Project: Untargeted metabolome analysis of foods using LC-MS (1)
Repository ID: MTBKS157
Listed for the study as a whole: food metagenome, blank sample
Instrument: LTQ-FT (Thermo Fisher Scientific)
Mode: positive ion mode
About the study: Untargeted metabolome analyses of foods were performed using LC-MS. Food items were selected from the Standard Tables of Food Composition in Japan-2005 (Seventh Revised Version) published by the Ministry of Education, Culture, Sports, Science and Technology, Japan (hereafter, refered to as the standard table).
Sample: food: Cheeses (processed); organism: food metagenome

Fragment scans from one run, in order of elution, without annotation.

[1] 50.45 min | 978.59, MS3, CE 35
663.5930, 4; 706.4539, 3; 734.6019, 4; 815.5912, 4; 831.2096, 4; 943.5634, 2; 950.7100, 100

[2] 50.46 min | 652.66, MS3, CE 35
295.1537, 4; 394.2261, 7; 437.0602, 5; 465.1826, 9; 471.3218, 4; 493.8601, 4; 494.8614, 4; 530.6201, 22; 546.6411, 7; 553.5464, 8; 567.4154, 20; 568.4050, 7; 578.8223, 18; 579.4562, 19; 581.6503, 5; 594.5819, 6; 596.0390, 27; 603.1017, 32; 604.0789, 5; 616.9374, 32; 617.6274, 9; 638.6749, 100

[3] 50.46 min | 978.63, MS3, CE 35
706.4094, 3; 734.6637, 4; 782.3939, 2; 815.5956, 3; 934.5100, 4; 950.6191, 100; 961.5134, 3

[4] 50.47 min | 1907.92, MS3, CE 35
975.7744, 5; 1613.0747, 3; 1656.2395, 7; 1686.1716, 3; 1705.6870, 4; 1724.0232, 8; 1779.7434, 10; 1795.8127, 3; 1832.9246, 6; 1834.5154, 31; 1848.2080, 6; 1862.1924, 4; 1866.4492, 4; 1871.8328, 4; 1878.7849, 33; 1881.8181, 100; 1885.8088, 13; 1887.0144, 5; 1896.6208, 8; 1899.2834, 5; 1903.5225, 4; 1905.9602, 6

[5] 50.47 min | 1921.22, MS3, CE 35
1701.8770, 36; 1713.3596, 17; 1769.7246, 6; 1771.4724, 8; 1774.0608, 4; 1798.6599, 71; 1829.8259, 19; 1832.3000, 6; 1848.9849, 33; 1850.7229, 11; 1873.5198, 8; 1874.7656, 13; 1886.7549, 62; 1891.4719, 22; 1893.9272, 16; 1894.8372, 10; 1895.4971, 5; 1904.6248, 30; 1911.9319, 43; 1913.8752, 69; 1916.4822, 35; 1919.0071, 100

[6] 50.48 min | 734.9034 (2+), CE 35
326.2140, 5; 491.3470, 32; 564.4978, 3; 570.3362, 11; 595.8524, 4; 602.9149, 15; 616.9177, 5; 638.4327, 13; 652.4033, 100; 653.1125, 7; 662.5779, 5; 663.4547, 40; 664.6249, 3; 706.5129, 35; 707.6089, 12; 717.5707, 4; 806.3954, 28; 839.6639, 3; 978.6243, 68; 1199.5842, 5; 1204.7164, 11; 1303.7021, 3

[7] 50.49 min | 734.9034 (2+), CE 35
326.2518, 7; 491.3201, 25; 492.3286, 4; 570.3459, 7; 603.1915, 8; 617.1251, 6; 638.3729, 6; 639.0126, 5; 652.6180, 100; 653.7990, 3; 662.8057, 2; 663.4990, 29; 664.4972, 7; 706.5318, 18; 707.5468, 6; 712.1714, 2; 806.3948, 19; 807.4073, 7; 978.6318, 50; 979.6380, 22; 1204.6658, 8; 1205.7043, 5

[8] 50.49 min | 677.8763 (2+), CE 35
253.1404, 3; 298.1449, 12; 475.3367, 18; 553.8234, 2; 603.2778, 26; 639.3641, 6; 716.2291, 7; 752.5911, 11; 880.6572, 37; 908.7198, 3; 1057.6609, 100; 1106.6749, 7; 1205.6444, 19

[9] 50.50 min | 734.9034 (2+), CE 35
326.1327, 6; 491.2679, 25; 492.2440, 11; 570.3201, 9; 603.2006, 11; 617.6764, 4; 638.5162, 5; 639.1319, 8; 652.7381, 100; 653.4922, 20; 663.4238, 27; 664.5153, 18; 706.5402, 14; 707.5881, 11; 806.3907, 19; 807.4106, 13; 808.3277, 3; 978.6103, 31; 979.6099, 30; 980.5986, 7; 1204.7695, 7; 1205.7048, 6

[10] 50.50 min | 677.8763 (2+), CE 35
253.2029, 4; 298.1580, 13; 475.3067, 20; 553.8038, 3; 603.3229, 29; 639.4051, 6; 716.2764, 7; 752.4785, 10; 880.5593, 43; 908.6338, 2; 1057.5846, 100; 1058.6621, 6; 1106.5775, 6; 1205.7301, 14

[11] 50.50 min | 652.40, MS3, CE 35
295.0473, 12; 326.1848, 9; 394.1729, 12; 437.1537, 6; 465.1786, 20; 471.2739, 6; 494.8777, 7; 505.5572, 5; 529.2772, 9; 530.3871, 15; 553.4282, 7; 567.4089, 13; 568.3093, 15; 569.6324, 6; 578.9899, 31; 588.8337, 7; 595.8088, 58; 603.0010, 30; 603.9545, 6; 616.8619, 77; 638.5074, 100; 643.6202, 10

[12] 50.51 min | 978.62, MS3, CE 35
663.3102, 2; 717.6309, 2; 734.6143, 6; 815.6384, 3; 950.5969, 100

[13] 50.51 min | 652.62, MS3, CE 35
295.1580, 8; 394.0359, 9; 420.3357, 6; 437.2239, 13; 465.2184, 13; 516.7593, 9; 530.4999, 22; 546.4096, 7; 553.7023, 5; 554.6190, 7; 567.4747, 9; 568.2806, 6; 578.9752, 42; 589.1155, 7; 595.6414, 28; 596.4965, 8; 602.9147, 52; 617.0806, 72; 621.4226, 6; 630.0724, 12; 638.6724, 100; 643.6770, 6

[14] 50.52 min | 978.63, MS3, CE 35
734.5462, 5; 917.5512, 3; 934.7576, 2; 950.6011, 100

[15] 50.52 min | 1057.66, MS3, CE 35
341.9995, 14; 425.1192, 11; 449.9254, 6; 453.2077, 6; 455.2586, 9; 472.4945, 10; 493.0414, 7; 555.6335, 6; 566.3916, 50; 583.4169, 95; 620.4073, 6; 766.7188, 6; 809.2841, 5; 809.9523, 11; 880.6476, 11; 890.7831, 6; 891.5116, 4; 908.4999, 100; 909.1691, 15; 926.4952, 8; 1039.5762, 6; 1040.8469, 12

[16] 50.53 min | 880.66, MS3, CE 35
318.8341, 4; 342.0418, 6; 344.4307, 6; 455.2959, 11; 554.5002, 13; 566.3866, 5; 583.4426, 19; 600.5319, 8; 653.5030, 10; 664.5439, 9; 665.3068, 10; 682.5077, 40; 684.8456, 4; 755.0165, 8; 764.2795, 18; 767.8045, 4; 781.5363, 100; 835.1009, 16; 852.4002, 41; 853.0364, 5; 862.9200, 8; 863.7686, 21

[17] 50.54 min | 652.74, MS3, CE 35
295.0176, 9; 318.1164, 5; 326.2307, 6; 393.9447, 13; 437.3716, 9; 465.1655, 14; 521.3529, 5; 530.5882, 11; 554.0759, 5; 567.6967, 19; 568.6530, 8; 579.2217, 38; 581.9345, 8; 589.2456, 9; 595.0168, 7; 596.1117, 39; 602.8676, 26; 603.4940, 14; 616.8497, 36; 617.4850, 33; 638.7022, 100; 643.5463, 16

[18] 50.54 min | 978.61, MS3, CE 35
734.4963, 4; 815.8002, 5; 831.5820, 3; 950.6829, 100

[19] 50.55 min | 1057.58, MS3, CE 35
342.2936, 11; 425.1407, 11; 427.4814, 4; 453.3543, 18; 455.3120, 21; 472.5076, 8; 475.1636, 9; 486.3837, 5; 566.4967, 8; 583.4070, 100; 585.4181, 5; 763.4686, 4; 809.3884, 35; 810.1100, 4; 880.5289, 14; 890.6506, 5; 891.4330, 4; 908.5219, 82; 926.5862, 6; 960.6820, 5; 1039.6021, 9; 1040.6536, 12

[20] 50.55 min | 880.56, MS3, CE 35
342.1820, 4; 441.5334, 3; 453.0394, 4; 455.3403, 12; 457.6143, 4; 472.4149, 3; 540.7380, 4; 554.6406, 4; 583.4398, 33; 585.5685, 4; 639.6144, 6; 649.2195, 4; 654.0483, 7; 665.3325, 2; 682.3889, 62; 683.0952, 4; 684.5704, 4; 752.6536, 3; 781.5790, 100; 835.7437, 8; 852.6415, 34; 863.5103, 30

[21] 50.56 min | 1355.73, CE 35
583.3640, 6; 682.6324, 5; 751.3937, 2; 752.4072, 7; 753.5839, 3; 781.5555, 6; 863.8289, 2; 880.5271, 50; 881.4998, 9; 908.5941, 5; 933.7991, 2; 988.1101, 3; 1007.7330, 3; 1057.5913, 100; 1058.6565, 26; 1156.5645, 11; 1157.5024, 4; 1205.5920, 33; 1206.7734, 15; 1336.6747, 5; 1337.7354, 5; 1338.7111, 3

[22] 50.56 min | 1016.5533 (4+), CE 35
908.4591, 16; 974.8616, 22; 979.2258, 85; 988.0056, 28; 997.0349, 18; 1032.7355, 28; 1057.6913, 21; 1503.8171, 17; 1803.3368, 41; 1839.7395, 67; 1861.1198, 23; 1905.2638, 13; 1917.9100, 100; 1920.2498, 27; 1926.2648, 20; 1950.7307, 32; 1955.6332, 25; 1956.6635, 31; 1972.4515, 19; 1976.1073, 14; 1977.8151, 36; 1982.3494, 84

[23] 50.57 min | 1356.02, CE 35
456.3467, 2; 583.5356, 5; 584.4423, 4; 603.4976, 2; 683.4478, 3; 753.5964, 3; 781.4719, 4; 782.4870, 8; 880.4938, 21; 881.5775, 43; 908.4022, 3; 909.4198, 3; 1057.5168, 45; 1058.6428, 100; 1107.6504, 5; 1156.6887, 3; 1157.5914, 18; 1188.4796, 2; 1205.5920, 6; 1206.6597, 48; 1337.9203, 7

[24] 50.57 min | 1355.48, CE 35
583.4998, 6; 653.5798, 2; 682.5531, 5; 752.5991, 3; 781.4786, 5; 809.2576, 3; 852.3939, 2; 880.6274, 49; 908.6289, 3; 1057.5580, 100; 1106.3951, 2; 1156.6415, 19; 1205.6583, 49; 1336.6809, 3

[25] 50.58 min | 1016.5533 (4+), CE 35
999.5801, 15; 1881.8785, 23; 1900.9164, 16; 1908.5358, 38; 1934.6610, 33; 1935.9020, 24; 1950.9613, 81; 1953.6493, 88; 1955.7509, 20; 1958.0901, 100; 1962.0994, 62; 1962.9506, 34; 1964.9528, 29; 1974.0504, 40; 1983.2394, 20; 1987.8038, 93; 1989.0735, 23; 1991.5936, 79; 1994.2047, 56; 1995.9535, 22; 1997.8170, 20; 1999.8280, 32

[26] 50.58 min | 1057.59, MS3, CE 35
326.1570, 17; 342.1563, 18; 425.0391, 14; 453.3110, 6; 456.6402, 6; 472.4609, 7; 555.4385, 8; 566.6521, 9; 582.9991, 28; 583.6461, 100; 752.6208, 5; 809.5536, 35; 880.4111, 3; 881.0698, 6; 908.4749, 91; 1040.5577, 14

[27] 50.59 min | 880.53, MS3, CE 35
455.6733, 12; 583.5068, 48; 781.4658, 100; 845.4262, 62; 852.5016, 22; 853.9905, 12

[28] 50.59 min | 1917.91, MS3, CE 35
1850.6948, 5; 1856.0916, 3; 1887.7766, 7; 1907.3660, 2; 1910.1135, 100; 1911.5190, 6; 1916.1990, 5

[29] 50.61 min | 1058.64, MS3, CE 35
342.3496, 8; 426.9919, 34; 427.6638, 17; 453.0761, 9; 455.4053, 16; 456.2334, 10; 473.1587, 8; 486.2263, 21; 536.8947, 9; 566.6246, 20; 583.4629, 45; 584.5675, 71; 639.6072, 8; 746.5243, 9; 792.0048, 10; 793.8413, 11; 810.5995, 17; 812.5729, 11; 891.3015, 18; 909.3967, 100; 961.7903, 20; 1041.6182, 15

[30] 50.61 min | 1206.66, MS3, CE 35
442.5616, 16; 455.6504, 21; 554.0276, 16; 556.3262, 15; 583.2294, 18; 623.8494, 25; 636.4524, 16; 668.0135, 21; 682.3525, 17; 810.5006, 30; 830.6309, 18; 864.2618, 48; 865.4487, 23; 892.7234, 16; 965.6118, 16; 973.0312, 25; 1008.7180, 82; 1072.7865, 40; 1107.3662, 100; 1178.4807, 41; 1188.5559, 36; 1189.7035, 20

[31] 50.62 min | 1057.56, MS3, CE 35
437.1379, 23; 458.5531, 44; 472.6110, 18; 554.0884, 17; 555.6216, 26; 583.4194, 100; 598.3568, 55; 656.9130, 54; 908.6196, 54; 926.3778, 90; 963.5576, 13

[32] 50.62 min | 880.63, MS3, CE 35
583.6844, 100; 781.0368, 24; 852.7023, 34

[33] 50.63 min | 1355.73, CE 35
388.0174, 37; 453.4949, 15; 683.6375, 53; 880.5869, 42; 882.0814, 38; 990.6870, 41; 1025.2775, 53; 1057.2714, 53; 1058.5300, 100; 1072.9298, 29; 1094.7294, 35; 1123.4946, 43; 1151.2576, 35; 1156.4719, 34; 1205.8291, 16; 1208.5240, 37; 1265.6226, 23; 1266.7212, 37; 1291.2905, 15; 1326.7622, 32; 1328.3718, 21; 1338.9521, 21

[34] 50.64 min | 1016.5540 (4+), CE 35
979.3154, 6; 1850.8079, 4; 1885.5194, 4; 1895.7937, 9; 1914.7860, 4; 1915.7977, 4; 1920.3601, 12; 1936.1536, 7; 1937.4347, 4; 1947.5472, 4; 1956.9567, 22; 1958.3479, 100; 1962.0031, 49; 1974.2654, 21; 1975.8943, 5; 1977.2858, 25; 1978.8351, 4; 1980.0339, 6; 1982.5624, 13; 1990.6409, 59; 1996.9950, 10; 1998.0656, 8

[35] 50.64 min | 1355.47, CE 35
804.5281, 41; 880.5734, 68; 906.5625, 40; 977.7771, 25; 988.1934, 47; 1014.5385, 15; 1016.8220, 23; 1032.3794, 16; 1057.6852, 46; 1060.8107, 22; 1061.4493, 39; 1119.7396, 18; 1177.2643, 37; 1195.4395, 31; 1205.9473, 61; 1232.3785, 27; 1241.9547, 13; 1268.8304, 17; 1294.6069, 14; 1296.1853, 28; 1326.5710, 21; 1337.6664, 100

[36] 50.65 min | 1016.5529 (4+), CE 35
998.6497, 4; 1865.9691, 3; 1908.8400, 7; 1911.1361, 5; 1915.1575, 4; 1919.5198, 3; 1924.6927, 4; 1931.1708, 6; 1933.7360, 16; 1934.5487, 9; 1952.2252, 8; 1956.5154, 20; 1963.6774, 10; 1964.8113, 4; 1969.1112, 17; 1975.7999, 3; 1980.4078, 11; 1984.7804, 100; 1990.1726, 4; 1993.8644, 3; 1994.6183, 14; 1999.5511, 27

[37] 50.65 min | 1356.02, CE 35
755.4657, 42; 836.8203, 41; 881.4514, 38; 921.6250, 87; 933.5398, 40; 998.8489, 33; 1032.5638, 33; 1058.9232, 58; 1106.8379, 30; 1124.4895, 44; 1127.7115, 50; 1156.8282, 100; 1197.7762, 33; 1201.6733, 61; 1206.6060, 78; 1233.5221, 45; 1316.1880, 48; 1325.0757, 57; 1327.8369, 60; 1332.8577, 49; 1337.8157, 43; 1338.5336, 31

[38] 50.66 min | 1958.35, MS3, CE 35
1769.2041, 41; 1782.5066, 6; 1788.3955, 27; 1859.1460, 12; 1881.5056, 7; 1890.9561, 5; 1892.5403, 6; 1898.9802, 7; 1905.3015, 10; 1911.1772, 8; 1922.1221, 22; 1925.8708, 5; 1928.6453, 12; 1932.2957, 7; 1932.9514, 25; 1935.1658, 6; 1936.0703, 55; 1937.1335, 45; 1939.0608, 7; 1939.7214, 6; 1942.5818, 69; 1943.9695, 100

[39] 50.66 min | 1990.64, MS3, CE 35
1846.9646, 2; 1852.2771, 3; 1873.4175, 21; 1878.5063, 4; 1902.3408, 5; 1907.4995, 14; 1918.8538, 4; 1929.6082, 29; 1934.2424, 10; 1944.8000, 3; 1946.3518, 16; 1948.2805, 5; 1952.3113, 11; 1955.0652, 4; 1963.5193, 6; 1967.9756, 11; 1969.9907, 6; 1973.6494, 26; 1979.8008, 25; 1982.8625, 2; 1986.9668, 6; 1988.4280, 100

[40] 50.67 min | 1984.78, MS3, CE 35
1778.3652, 6; 1783.0747, 3; 1897.2578, 7; 1903.9705, 8; 1918.8997, 73; 1928.5098, 5; 1941.0022, 12; 1942.7173, 100; 1952.5305, 6; 1954.5671, 4; 1955.3774, 13; 1956.2437, 22; 1962.2766, 6; 1963.4529, 9; 1965.2068, 6; 1967.1628, 3; 1971.3188, 2; 1972.5789, 4; 1974.1226, 20; 1981.3928, 6

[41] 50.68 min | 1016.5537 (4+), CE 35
1837.4861, 13; 1862.8866, 13; 1898.5765, 5; 1910.4895, 7; 1919.8606, 9; 1929.8416, 4; 1942.4977, 27; 1945.1990, 4; 1954.4011, 3; 1961.7284, 11; 1965.7257, 25; 1966.4120, 15; 1972.0193, 4; 1973.5402, 8; 1974.3365, 4; 1982.9929, 4; 1987.2195, 4; 1992.2396, 7; 1993.6940, 32; 1995.9510, 27; 1998.8734, 10; 1999.5394, 100

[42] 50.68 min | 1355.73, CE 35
437.3684, 18; 713.7028, 11; 783.4980, 32; 817.2344, 14; 934.4116, 10; 1001.5090, 26; 1013.0028, 18; 1033.3618, 22; 1042.5156, 11; 1047.9738, 20; 1056.5349, 42; 1057.6350, 63; 1107.9104, 17; 1124.0425, 12; 1147.8346, 18; 1205.6235, 19; 1225.9048, 20; 1250.7061, 11; 1269.6208, 12; 1315.8751, 15; 1320.8030, 12; 1337.9468, 100

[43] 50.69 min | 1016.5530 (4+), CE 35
998.9490, 13; 1853.4050, 3; 1882.4762, 4; 1915.7874, 41; 1943.2054, 8; 1944.2946, 9; 1946.7543, 4; 1950.8365, 44; 1954.4646, 5; 1957.6678, 25; 1973.7001, 3; 1974.9469, 100; 1978.1296, 37; 1980.6383, 16; 1982.3186, 8; 1986.2439, 21; 1988.8309, 14; 1992.0907, 6; 1994.1200, 16; 1996.1674, 4; 1998.1427, 6; 1999.2966, 7

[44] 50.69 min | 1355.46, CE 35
434.5220, 18; 880.5159, 19; 1032.8170, 15; 1057.6838, 100; 1126.0598, 50; 1151.0786, 27; 1156.6843, 34; 1174.6901, 23; 1178.8123, 27; 1205.6985, 31; 1208.6846, 23; 1224.8918, 21; 1241.0027, 17; 1272.6857, 34; 1290.3223, 28; 1295.9122, 15; 1323.6221, 28; 1328.8103, 17; 1329.5688, 32; 1333.1259, 30; 1337.0364, 28; 1337.8203, 54

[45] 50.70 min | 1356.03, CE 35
773.4252, 18; 880.6801, 19; 881.5643, 100; 926.5802, 22; 978.5128, 18; 1032.6000, 23; 1057.7751, 60; 1058.6820, 88; 1072.6765, 42; 1129.4227, 47; 1136.1592, 40; 1206.6602, 45; 1208.8193, 19; 1223.5170, 25; 1268.6871, 17; 1316.3059, 23; 1323.7129, 18; 1324.7242, 36; 1329.3055, 59; 1333.0728, 43; 1333.9429, 30; 1338.0635, 45

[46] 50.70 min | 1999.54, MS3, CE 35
1825.9924, 6; 1893.9890, 37; 1906.1243, 7; 1913.2578, 6; 1922.9673, 8; 1926.9219, 19; 1927.8909, 7; 1931.2180, 35; 1935.0769, 20; 1938.6477, 52; 1946.7380, 100; 1950.7581, 73; 1959.0161, 11; 1963.5715, 11; 1969.2869, 56; 1980.7756, 40; 1983.9963, 18; 1986.1326, 10; 1986.9863, 7; 1988.4932, 14; 1992.2190, 24; 1995.2639, 8

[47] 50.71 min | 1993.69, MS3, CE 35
543.9062, 4; 1865.6724, 8; 1880.0308, 4; 1898.5884, 9; 1919.0271, 7; 1921.6072, 19; 1924.7900, 14; 1945.4956, 4; 1949.7441, 8; 1959.9094, 4; 1964.5459, 22; 1967.2703, 20; 1970.8706, 9; 1975.9570, 64; 1977.3306, 6; 1981.4900, 8; 1982.3416, 9; 1984.0063, 4; 1986.3394, 11; 1988.1946, 100; 1989.1204, 70; 1991.3948, 4

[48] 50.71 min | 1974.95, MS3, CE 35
1829.6016, 4; 1884.9253, 4; 1899.3025, 17; 1915.0078, 3; 1919.5833, 6; 1926.6021, 7; 1930.5513, 7; 1940.8782, 6; 1944.8757, 6; 1946.9275, 10; 1953.4915, 29; 1954.3108, 20; 1956.1201, 9; 1960.1392, 2; 1963.3547, 39; 1969.6194, 100

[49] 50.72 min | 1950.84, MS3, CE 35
1772.3237, 7; 1789.0317, 6; 1819.8032, 6; 1824.6077, 11; 1833.4089, 5; 1837.9094, 7; 1854.3994, 5; 1876.5037, 11; 1884.7761, 6; 1886.1951, 100; 1889.5759, 13; 1893.7903, 16; 1901.8210, 9; 1907.0168, 12; 1909.2727, 37; 1920.9370, 83; 1926.6169, 77; 1931.1174, 9; 1935.6489, 10; 1937.1262, 53; 1941.7463, 26; 1947.5618, 16

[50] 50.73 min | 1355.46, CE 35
682.5337, 23; 1014.1851, 23; 1032.6255, 37; 1047.7083, 20; 1057.5270, 32; 1072.2118, 20; 1073.0411, 37; 1087.4165, 43; 1140.3499, 62; 1162.2028, 17; 1223.9542, 21; 1241.7178, 33; 1269.2749, 22; 1271.5815, 31; 1283.8822, 45; 1297.9143, 19; 1307.3950, 27; 1324.5983, 29; 1333.2418, 30; 1337.4144, 100; 1338.6948, 19; 1340.7145, 23

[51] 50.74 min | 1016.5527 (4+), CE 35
971.5797, 3; 1823.0634, 3; 1825.4417, 8; 1847.8689, 6; 1862.3365, 14; 1873.6532, 5; 1878.2771, 3; 1907.2589, 3; 1917.7898, 15; 1932.8844, 4; 1942.8175, 7; 1949.9934, 6; 1966.2821, 29; 1968.7291, 59; 1971.8005, 7; 1974.3434, 3; 1985.8542, 3; 1987.0092, 10; 1988.3043, 18; 1989.8143, 100; 1994.1760, 6; 1998.2546, 3

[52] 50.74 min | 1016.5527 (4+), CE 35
970.6198, 2; 979.7269, 17; 988.0417, 2; 1504.5370, 2; 1505.5582, 2; 1886.2742, 2; 1903.8231, 3; 1907.1317, 5; 1911.0680, 4; 1935.1039, 2; 1946.2819, 100; 1956.5378, 29; 1963.2797, 3; 1974.2953, 18; 1977.2950, 6; 1979.8035, 4; 1982.3151, 5; 1987.5853, 9; 1995.0277, 7

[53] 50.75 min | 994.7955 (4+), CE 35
808.5128, 13; 889.7064, 41; 913.5153, 42; 973.9719, 20; 1212.0188, 43; 1334.0532, 44; 1369.7772, 45; 1820.4772, 13; 1907.1874, 15; 1909.3693, 19; 1922.0553, 87; 1924.4309, 98; 1930.0167, 25; 1947.8768, 62; 1960.1619, 18; 1961.7001, 56; 1963.4568, 16; 1965.7611, 49; 1970.8074, 100; 1978.6722, 17; 1990.8954, 63; 1993.3840, 13

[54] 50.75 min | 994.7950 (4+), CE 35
842.8783, 12; 889.7239, 34; 908.4277, 14; 913.4181, 21; 941.0842, 37; 944.5950, 10; 957.7550, 80; 973.8738, 54; 974.6348, 50; 1057.4604, 18; 1168.2690, 26; 1212.2244, 9; 1243.5031, 9; 1411.2374, 10; 1460.9364, 15; 1751.8816, 8; 1916.9957, 17; 1979.3621, 81; 1991.5847, 14; 1996.7659, 100; 1998.8224, 13; 1999.7296, 15

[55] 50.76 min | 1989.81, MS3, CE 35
1800.1274, 5; 1815.1365, 6; 1832.2551, 7; 1856.1399, 9; 1866.4724, 9; 1898.4954, 6; 1923.8748, 13; 1941.2883, 5; 1942.4412, 4; 1947.8423, 10; 1964.4731, 8; 1966.4792, 100; 1969.5435, 4; 1970.7126, 9; 1973.6438, 33; 1975.7263, 43; 1976.5562, 4; 1977.7852, 20; 1982.4624, 7; 1985.1929, 7; 1986.0493, 22; 1987.1548, 5

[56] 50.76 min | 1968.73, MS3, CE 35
1106.8650, 7; 1756.2239, 7; 1786.6187, 16; 1866.9231, 10; 1892.4797, 8; 1895.1003, 4; 1897.2625, 18; 1906.2251, 6; 1910.0903, 9; 1913.3191, 28; 1914.4568, 76; 1915.4077, 16; 1920.8005, 5; 1923.9690, 20; 1932.8503, 26; 1933.7634, 4; 1936.3777, 8; 1938.6462, 58; 1939.4456, 100; 1949.5950, 21; 1952.5305, 43; 1956.5291, 11

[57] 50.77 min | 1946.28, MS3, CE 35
1836.6279, 2; 1848.3477, 3; 1900.2517, 4; 1912.4973, 2; 1914.2488, 3; 1927.7185, 2; 1929.3865, 3; 1931.5090, 5; 1939.4800, 4; 1942.0295, 100

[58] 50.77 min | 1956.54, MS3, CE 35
1762.9307, 16; 1848.1194, 20; 1875.7302, 14; 1879.2375, 16; 1882.0266, 34; 1885.3718, 15; 1900.5388, 43; 1907.6809, 30; 1908.8142, 40; 1909.7854, 17; 1911.5220, 28; 1919.0637, 43; 1926.1016, 21; 1928.4265, 14; 1929.7314, 15; 1931.4333, 25; 1936.5017, 16; 1937.3738, 17; 1940.1470, 36; 1945.0674, 38; 1946.6526, 100; 1952.2517, 41

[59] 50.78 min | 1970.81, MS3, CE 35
1807.3179, 5; 1863.8440, 3; 1872.9165, 8; 1887.1509, 4; 1901.9312, 3; 1903.9358, 3; 1907.0618, 5; 1922.0046, 18; 1927.8169, 36; 1932.1123, 4; 1933.2039, 100; 1938.6443, 3; 1940.7856, 20; 1942.3704, 5; 1946.2488, 68; 1947.6448, 6; 1953.8782, 3; 1954.9331, 15; 1959.5271, 4; 1961.3237, 24; 1964.3127, 4; 1969.2039, 3

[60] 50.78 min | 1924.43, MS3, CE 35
1819.0537, 2; 1847.8667, 4; 1872.2205, 6; 1886.2017, 6; 1900.3884, 5; 1909.1458, 6; 1913.0056, 8; 1914.3257, 27; 1916.4294, 4; 1917.9514, 11; 1920.8853, 100
